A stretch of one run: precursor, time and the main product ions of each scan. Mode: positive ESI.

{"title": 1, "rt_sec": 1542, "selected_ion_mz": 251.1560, "peak_mz": [95.012,83.047,147.080,85.064,96.015,122.103,119.087,93.072,95.086,167.106,129.076,91.055,151.073,111.045,121.103,79.055,57.069,148.083,123.063], "ab": [100,36,21,19,11,9,8,7,7,6,5,5,5,5,4,4,4,4,4]}

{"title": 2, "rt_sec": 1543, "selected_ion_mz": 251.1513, "peak_mz": [95.012,147.077,83.049,85.066,96.017,105.068,121.103,148.076,119.087,81.069,84.056,129.068,77.046,149.127,125.056,93.070,121.024], "ab": [100,28,24,15,13,7,7,7,6,6,6,5,5,5,4,4,4]}

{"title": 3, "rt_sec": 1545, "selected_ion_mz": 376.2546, "peak_mz": [376.254,293.184,302.206,304.200,298.058], "ab": [100,17,15,6,5]}

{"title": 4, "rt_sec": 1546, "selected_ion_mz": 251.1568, "peak_mz": [95.013,83.049,147.079,85.064,121.104,93.069,119.088,96.019,149.100,125.057,84.054,81.075,94.078,173.133], "ab": [100,34,27,20,14,10,10,9,9,7,5,5,5,5]}

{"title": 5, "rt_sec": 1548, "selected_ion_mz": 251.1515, "peak_mz": [95.012,83.047,85.063,147.080,129.070,119.088,96.012,149.054,47.965,91.056,121.103,81.069,67.051,86.081], "ab": [100,58,17,16,12,11,11,6,6,6,6,6,5,5]}

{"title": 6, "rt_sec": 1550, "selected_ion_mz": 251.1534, "peak_mz": [95.013,83.052,147.080,85.064,119.081,96.011,148.081,120.089,69.030,96.038,84.052,93.070,97.099,79.055,107.086,67.055,121.105], "ab": [100,27,22,20,12,9,8,6,6,5,5,5,5,4,4,4,4]}

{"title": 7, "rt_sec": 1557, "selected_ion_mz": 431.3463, "peak_mz": [167.069,193.082,168.074,151.076,207.103,165.059,85.101,177.086,221.115,193.119,69.071,203.102,97.100,137.129,249.155,181.081,263.158,83.089,71.085,179.067,165.092,361.280], "ab": [100,18,17,15,13,11,11,10,10,10,9,9,9,8,8,7,7,7,7,7,7,7]}

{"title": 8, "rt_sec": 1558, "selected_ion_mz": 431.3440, "peak_mz": [167.071,207.100,165.053,151.075,71.084,168.073,189.095,97.104,193.088,277.178,85.098,165.094,177.092,221.115,203.107,152.072,83.049,95.084,81.068,385.338,179.102,109.100], "ab": [100,23,22,17,17,15,14,13,11,10,10,9,8,8,7,7,7,7,6,6,6,6]}

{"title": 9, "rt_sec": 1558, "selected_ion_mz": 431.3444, "peak_mz": [167.068,71.085,207.103,431.349,193.087,165.056,151.075,165.093,217.124,231.143,109.099,203.106,97.100,179.068,189.094,179.097,177.092,191.125,333.238,193.214,166.055,95.088], "ab": [100,26,24,17,17,15,14,12,12,10,8,8,7,7,7,7,6,6,6,6,6,6]}

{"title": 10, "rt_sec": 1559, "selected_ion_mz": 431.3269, "peak_mz": [167.068,85.099,151.075,207.099,165.055,221.117,179.070,71.086,168.100,193.090,207.140,81.067,181.084,194.082,165.094,69.071,327.271,175.111,189.128,195.100,126.134,177.080], "ab": [100,27,26,19,16,14,12,11,11,10,9,8,8,7,7,6,6,6,6,5,5,5]}

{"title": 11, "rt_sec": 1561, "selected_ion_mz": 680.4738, "peak_mz": [663.450,664.457,607.384,608.390,665.454,551.325,552.331,495.363,663.688], "ab": [100,51,40,33,20,13,7,5,5]}

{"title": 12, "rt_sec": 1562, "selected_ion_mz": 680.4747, "peak_mz": [663.448,664.450,607.392,608.383,665.463,551.325,552.341,666.410,495.258,552.507], "ab": [100,53,30,18,10,7,5,4,4,3]}

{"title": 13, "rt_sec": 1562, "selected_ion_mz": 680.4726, "peak_mz": [663.444,664.448,607.386,608.383,551.317,665.450,609.375,375.223,662.706,495.334,646.357,495.266,664.326], "ab": [100,42,27,21,12,9,3,3,3,3,3,3,3]}

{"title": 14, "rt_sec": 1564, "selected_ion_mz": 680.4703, "peak_mz": [663.450,664.458,607.386,608.391,665.456,551.327,609.373,609.441,553.364,665.334,666.460,93.069,537.419,552.384,607.569], "ab": [100,49,45,18,10,9,5,4,3,3,3,3,2,2,2]}

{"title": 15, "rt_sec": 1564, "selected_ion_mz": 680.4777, "peak_mz": [663.448,664.453,607.391,608.389,665.445,551.339,608.469,666.486,663.730,495.250,662.572], "ab": [100,54,41,17,11,9,9,4,3,2,2]}

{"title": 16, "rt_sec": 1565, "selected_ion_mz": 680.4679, "peak_mz": [663.451,664.454,607.379,665.453,608.384,551.349,551.308,552.325,608.478,663.699,609.400,609.360,551.587,570.324,665.575,609.466,495.254,495.555,664.691,665.377], "ab": [100,48,38,14,13,10,7,5,4,3,3,3,3,3,3,2,2,2,2,2]}

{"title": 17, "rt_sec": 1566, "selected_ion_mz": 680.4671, "peak_mz": [663.449,664.447,607.387,608.390,551.323,552.318,665.435,665.517,664.597,608.491,217.120,301.867,551.481,609.431,495.422,495.269,439.203,663.698], "ab": [100,54,35,27,10,8,8,7,5,5,4,4,3,3,3,3,3,3]}

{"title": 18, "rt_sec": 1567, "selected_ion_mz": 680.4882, "peak_mz": [663.448,664.451,607.388,608.402,551.318,665.452,609.396,495.240,552.340,663.702,663.813,664.627,607.735], "ab": [100,48,38,15,12,9,7,5,3,3,3,3,2]}

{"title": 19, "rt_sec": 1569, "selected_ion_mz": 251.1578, "peak_mz": [95.012,83.051,85.062,96.014,119.088,84.050,125.060,147.082,81.069,129.076,141.099,79.048], "ab": [100,24,17,12,8,8,8,8,7,6,6,6]}

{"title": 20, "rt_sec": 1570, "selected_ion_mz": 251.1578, "peak_mz": [95.012,83.049,147.079,85.063,96.017,121.103,148.094,79.052,151.076,117.069,129.068,125.055,81.069,175.080,95.082], "ab": [100,37,33,20,14,14,10,8,8,8,7,6,6,6,6]}

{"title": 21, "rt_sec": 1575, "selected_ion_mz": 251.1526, "peak_mz": [95.013,83.047,121.100,147.080,84.050,91.063,125.058,85.065,122.114,129.069,234.824,105.073,109.069,107.046,81.067,70.032], "ab": [100,35,19,14,14,13,10,7,7,6,6,5,5,5,5,5]}

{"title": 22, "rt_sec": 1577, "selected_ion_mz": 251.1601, "peak_mz": [95.011,83.049,147.082,121.099,96.019,85.065,79.056,121.125,119.071,97.024,105.068,93.070,122.115,159.115], "ab": [100,41,20,10,8,8,8,7,6,6,6,5,5,5]}

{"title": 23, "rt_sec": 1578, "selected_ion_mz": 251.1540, "peak_mz": [95.012,83.048,147.077,85.068,96.016,79.052,125.058,148.081,81.067,120.090,122.100,167.112,111.045,127.111,91.057], "ab": [100,27,18,16,13,10,8,8,6,5,5,5,5,5,4]}

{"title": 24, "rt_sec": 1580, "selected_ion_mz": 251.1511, "peak_mz": [95.012,83.049,147.079,85.062,149.092,96.018,79.054,117.069,84.052,93.068,87.083,118.081,97.020,81.070,107.042,193.113,121.107], "ab": [100,30,16,15,11,11,10,7,7,6,5,5,5,5,5,5,5]}

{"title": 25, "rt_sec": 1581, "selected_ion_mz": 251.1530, "peak_mz": [95.012,83.049,147.080,119.081,85.066,96.016,93.068,131.123,91.052,129.075,77.040,86.063,151.075], "ab": [100,51,43,19,15,15,7,7,7,6,6,5,5]}

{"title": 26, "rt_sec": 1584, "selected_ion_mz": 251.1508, "peak_mz": [95.012,83.049,85.064,147.078,129.068,81.065,96.017,121.096,148.080,135.116,91.054,119.085,93.072,151.072,198.095,117.070,145.097], "ab": [100,36,28,18,12,10,8,8,7,7,7,7,6,6,6,5,5]}

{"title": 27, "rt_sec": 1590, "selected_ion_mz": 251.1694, "peak_mz": [95.013,83.049,147.080,85.065,96.014,105.065,81.071,121.099,129.068,198.103,137.092,119.086,129.095,151.078], "ab": [100,30,14,12,10,10,9,8,7,7,6,6,5,5]}

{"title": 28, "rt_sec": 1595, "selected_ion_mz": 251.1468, "peak_mz": [95.012,83.050,147.081,85.061,91.053,121.099,119.084,81.034,97.061,96.016,137.063,151.103], "ab": [100,24,14,12,8,7,7,7,7,6,5,4]}

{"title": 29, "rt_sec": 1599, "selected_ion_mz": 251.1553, "peak_mz": [95.011,83.048,85.062,147.080,79.051,121.102,107.048,81.071,119.083,129.071,96.017,143.077,121.026,167.106,148.089], "ab": [100,41,36,20,17,11,9,8,8,8,7,7,7,6,5]}

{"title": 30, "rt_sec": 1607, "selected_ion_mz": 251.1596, "peak_mz": [95.012,83.049,147.082,85.065,79.052,107.087,93.070,57.071,84.051,167.100,130.071], "ab": [100,34,21,16,9,8,6,5,5,5,5]}

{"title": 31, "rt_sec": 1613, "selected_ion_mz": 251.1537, "peak_mz": [95.012,83.049,85.064,147.082,84.050,119.086,121.098,93.070,148.085,81.069,96.016], "ab": [100,25,17,16,14,7,7,7,6,6,5]}

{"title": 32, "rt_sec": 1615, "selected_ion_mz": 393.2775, "peak_mz": [376.255,377.254,377.317,378.260,292.210], "ab": [100,32,11,7,3]}

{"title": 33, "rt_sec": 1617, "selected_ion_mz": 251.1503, "peak_mz": [95.012,147.079,83.049,96.019,85.065,97.063,139.118,93.071,84.049,119.084], "ab": [100,17,15,13,13,7,7,6,5,5]}

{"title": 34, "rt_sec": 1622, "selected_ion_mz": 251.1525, "peak_mz": [95.013,83.048,147.079,85.065,81.068,79.052,121.102,125.060,92.057,57.065,96.027,77.038,91.056,148.082,93.067,69.036], "ab": [100,28,22,20,13,12,10,9,8,7,7,6,6,6,5,5]}

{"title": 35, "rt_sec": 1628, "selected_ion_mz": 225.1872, "peak_mz": [207.184,95.060,96.066,123.094,208.184,121.070,109.075,225.190,135.096,83.056,82.050,110.096,136.100,81.046], "ab": [100,46,23,12,12,10,10,10,9,8,7,6,6,5]}

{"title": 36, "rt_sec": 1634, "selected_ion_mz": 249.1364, "peak_mz": [95.012,83.048,147.080,85.064,121.098,79.054,81.067,93.074,96.017,119.081,129.070,111.040,134.116,125.061,91.054,95.073,148.078], "ab": [100,44,18,12,10,9,7,7,6,6,6,6,6,5,4,4,4]}

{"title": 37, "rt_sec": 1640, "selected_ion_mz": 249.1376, "peak_mz": [95.012,83.050,147.080,85.064,129.069,121.100,79.057,91.050,107.045,119.092,84.059,165.081,149.112,81.069,93.068,139.109,145.125,122.099], "ab": [100,30,24,11,10,9,5,5,4,4,4,4,3,3,3,3,3,3]}

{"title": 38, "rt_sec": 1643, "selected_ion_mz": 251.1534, "peak_mz": [95.012,83.048,147.080,85.063,121.100,96.014,79.054,119.085,129.070,167.106,93.070,81.072,135.111,155.973,125.057,132.062,97.027], "ab": [100,32,24,23,17,14,8,7,7,7,7,6,5,5,4,4,4]}

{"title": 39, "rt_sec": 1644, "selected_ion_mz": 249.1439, "peak_mz": [95.012,83.048,147.082,105.079,91.051,119.085,151.073,121.099,96.015,129.072,85.066,81.070,79.053,97.061,107.081,57.069,93.076,88.928,161.061,69.082], "ab": [100,45,19,7,6,6,5,5,4,4,4,3,3,3,3,3,3,2,2,2]}

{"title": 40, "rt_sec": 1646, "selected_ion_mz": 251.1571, "peak_mz": [95.013,83.047,147.080,85.065,119.085,96.015,121.100,129.065,125.061,57.067,122.104,130.091,148.082,95.047,114.965,107.053], "ab": [100,25,23,22,13,13,9,9,7,5,5,5,5,4,4,4]}

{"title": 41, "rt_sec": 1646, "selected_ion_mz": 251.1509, "peak_mz": [95.013,83.046,147.079,121.100,85.063,119.081,96.013,106.079,93.072,148.084,79.053,129.075,133.069,139.116,245.925,138.963,175.074], "ab": [100,42,29,12,11,10,8,7,6,6,5,5,5,5,5,4,4]}

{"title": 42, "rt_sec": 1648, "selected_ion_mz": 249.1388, "peak_mz": [95.012,83.048,147.079,119.085,121.100,151.076,129.069,148.082,91.051,120.089,96.018,107.048,84.051,85.068,81.070,92.062,105.072,133.064,117.076,159.114,125.085,79.055], "ab": [100,27,25,10,9,6,5,5,5,4,4,4,4,4,4,3,3,3,2,2,2,2]}

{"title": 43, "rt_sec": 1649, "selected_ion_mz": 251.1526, "peak_mz": [95.011,83.048,147.077,119.085,85.066,96.017,84.051,91.051,168.125,69.071,79.051,129.071,167.111,190.889,151.072,167.983,121.100,148.105,81.069,92.054,120.091,125.057], "ab": [100,26,18,13,12,11,8,6,6,6,6,6,6,5,5,5,5,5,5,4,4,4]}

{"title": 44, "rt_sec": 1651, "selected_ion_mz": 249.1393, "peak_mz": [95.013,83.049,147.080,121.099,119.082,93.067,129.068,85.061,145.100,79.051,81.071,151.072,195.127,175.073,91.054,148.085,97.100,125.063,169.094,135.071,147.142,96.021], "ab": [100,29,20,10,8,7,5,5,3,3,3,3,3,3,3,3,3,3,3,3,2,2]}

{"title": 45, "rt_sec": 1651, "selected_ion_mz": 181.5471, "peak_mz": [97.968,113.963,72.937,56.942,141.957,95.974,55.934,89.939,140.950,112.952,74.950,67.934,98.972,71.928,100.933,131.969,139.959,56.973,115.980,88.934,110.950,111.969], "ab": [100,25,18,14,13,10,10,9,8,8,8,6,5,5,5,4,4,4,4,3,3,3]}

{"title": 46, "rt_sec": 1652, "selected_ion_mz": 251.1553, "peak_mz": [95.012,147.081,83.048,85.061,121.098,119.085,148.089,81.080,84.051,105.072,125.057,96.020,91.051,57.071,79.054,190.867,171.075], "ab": [100,32,28,15,14,10,8,7,7,6,5,5,5,5,4,4,4]}

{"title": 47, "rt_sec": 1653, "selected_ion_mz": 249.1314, "peak_mz": [95.012,83.049,147.081,129.067,121.098,96.018,91.053,119.085,85.062,79.052,81.067,105.072,151.083,165.089,93.069,162.091,135.114,97.022,81.033,130.078,167.099,131.086], "ab": [100,40,20,12,9,9,7,7,7,6,6,5,4,4,4,4,4,3,3,3,3,3]}

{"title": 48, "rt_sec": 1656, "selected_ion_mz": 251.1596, "peak_mz": [95.013,83.049,147.077,85.067,79.052,96.015,121.100,119.085,151.080,129.068,107.045,91.053,105.079,125.053,109.098,84.053,148.079,57.065,122.099,149.094], "ab": [100,39,19,16,13,10,9,8,6,6,5,5,5,5,4,4,4,4,4,4]}

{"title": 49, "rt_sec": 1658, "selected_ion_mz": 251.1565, "peak_mz": [95.011,147.076,83.049,85.063,96.018,129.073,91.051,121.104,148.082,79.054,151.084,81.068,84.050,171.084,120.085,93.069,111.040,125.044,119.083,97.035,130.074,131.077], "ab": [100,28,26,12,10,10,7,6,6,5,4,4,4,4,4,4,4,3,3,3,3,3]}

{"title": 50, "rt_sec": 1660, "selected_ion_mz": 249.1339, "peak_mz": [95.012,83.049,147.079,85.065,121.099,93.067,151.071,129.071,96.016,91.051,119.087,79.052,148.081,105.069,81.067,167.103,145.096,121.047,107.082,131.086,165.111,171.077], "ab": [100,41,34,9,9,6,6,5,5,5,5,5,5,4,3,3,3,3,3,3,2,2]}

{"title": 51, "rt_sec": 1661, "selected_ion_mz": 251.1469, "peak_mz": [95.012,83.047,85.064,147.080,79.052,96.017,93.068,84.051,121.099,119.083,148.082,125.058,127.956,71.047,143.092], "ab": [100,33,22,19,11,8,8,8,8,7,4,3,3,3,3]}

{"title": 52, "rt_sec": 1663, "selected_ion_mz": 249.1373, "peak_mz": [95.012,83.049,147.080,85.065,121.103,81.065,91.055,148.082,119.083,79.056,96.010,107.082,93.075,105.068,129.073,151.078,67.056,97.061,117.080,125.057], "ab": [100,34,26,10,8,7,6,5,4,4,3,3,3,3,3,2,2,2,2,2]}

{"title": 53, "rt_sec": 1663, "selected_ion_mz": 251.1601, "peak_mz": [95.012,83.048,147.082,85.065,96.014,121.102,81.067,148.083,93.069,84.049,119.083,135.122,129.068,57.070,91.051,79.053,81.032,105.075,111.041,151.082,149.079], "ab": [100,33,18,12,10,10,7,7,6,6,5,5,5,4,4,3,3,3,3,3,3]}

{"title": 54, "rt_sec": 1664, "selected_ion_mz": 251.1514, "peak_mz": [95.013,83.048,147.080,96.017,121.099,119.082,81.069,85.067,93.071,129.068,148.086,97.014,115.960,57.070,82.074,121.135,198.100,151.078,130.074,105.068,120.086,122.109], "ab": [100,32,27,14,12,12,11,10,10,8,7,5,5,5,5,5,5,5,4,4,4,4]}

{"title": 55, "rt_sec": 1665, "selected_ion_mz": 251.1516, "peak_mz": [95.012,83.049,147.078,85.064,96.017,121.103,79.051,148.085,151.077,119.084,81.071,97.063,93.069,91.055,117.070,125.056,137.048,130.075,123.117,97.013,129.069,202.856], "ab": [100,31,17,16,9,9,8,7,7,6,6,6,6,6,5,5,4,4,4,3,3,3]}

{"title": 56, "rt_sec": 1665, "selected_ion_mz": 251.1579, "peak_mz": [95.012,83.048,147.080,81.068,121.100,84.053,85.066,119.082,129.068,93.068,91.052,97.013,82.069,148.082,79.056,96.016,117.065,122.102,105.073,129.119,95.062,96.038], "ab": [100,42,20,11,10,9,9,9,9,7,6,6,6,4,4,4,4,4,4,3,3,3]}

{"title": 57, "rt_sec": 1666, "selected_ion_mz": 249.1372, "peak_mz": [95.012,83.049,147.079,85.063,119.085,96.014,121.099,79.053,107.052,81.065,97.066,129.072,91.056,84.056,148.082,107.087,151.071,55.021,105.070], "ab": [100,31,26,8,8,7,6,6,5,4,4,3,3,3,3,3,2,2,2]}

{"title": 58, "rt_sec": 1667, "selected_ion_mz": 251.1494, "peak_mz": [95.013,83.048,147.081,85.065,119.086,96.020,151.076,79.056,125.054,121.111,91.056,84.057,93.070,81.069,133.970,109.098,148.083,129.074,134.122], "ab": [100,37,29,19,9,7,7,7,7,6,6,5,5,5,4,4,4,3,3]}

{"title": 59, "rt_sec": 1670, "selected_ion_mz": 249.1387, "peak_mz": [95.012,83.048,147.079,85.063,119.086,121.099,148.085,129.069,93.067,81.071,149.095,105.069,96.018,97.066,84.053,79.050,69.073], "ab": [100,33,22,11,7,7,5,5,4,3,3,3,3,3,2,2,2]}

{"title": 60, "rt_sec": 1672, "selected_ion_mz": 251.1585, "peak_mz": [95.013,83.048,147.078,85.064,96.017,81.068,121.101,79.054,91.053,151.077,129.073,139.069,81.034,84.052,107.084,119.062,105.072,111.055,93.072,109.096,167.102,125.057], "ab": [100,43,23,20,10,10,9,9,6,5,5,4,4,4,4,4,4,4,4,3,3,3]}

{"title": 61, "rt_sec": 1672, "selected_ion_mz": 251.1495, "peak_mz": [95.012,147.079,83.047,85.064,96.014,121.102,79.054,119.087,81.068,148.080,93.068,84.053,151.073,97.063,115.956,95.086,128.057,125.056,176.108,97.028,129.069,133.096], "ab": [100,34,33,16,14,13,9,6,6,6,5,5,4,4,4,3,3,3,3,3,3,3]}

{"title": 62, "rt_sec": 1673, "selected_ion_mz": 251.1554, "peak_mz": [95.012,83.049,147.078,121.101,85.064,96.019,79.054,119.082,148.086,125.056,81.068,200.865,151.076,129.070,91.055,109.100,128.081,82.032,149.103,167.142,132.088,145.099], "ab": [100,59,26,13,12,9,9,8,8,7,6,6,4,4,4,4,4,3,3,3,3,3]}

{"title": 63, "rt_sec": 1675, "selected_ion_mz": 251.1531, "peak_mz": [95.012,83.048,147.079,119.088,96.015,85.066,81.068,79.053,129.071,125.061,121.100,105.066,148.088,151.072,84.053,159.938,57.076,93.067,132.085,167.106,201.859], "ab": [100,26,15,10,10,9,8,8,7,7,7,5,5,4,3,3,3,3,2,2,2]}

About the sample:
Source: Eremophila buirchellii
Acquired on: micrOTOF-Q II
Preparation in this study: Leaf material extracted (weight normalised), 50% acetonitrile extract, LC-MS/MS on micrOTOF-Q II, used for feature-based molecular networking.
Phylogenetic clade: h10
Material: leaf extract
Setting: eremean
Title: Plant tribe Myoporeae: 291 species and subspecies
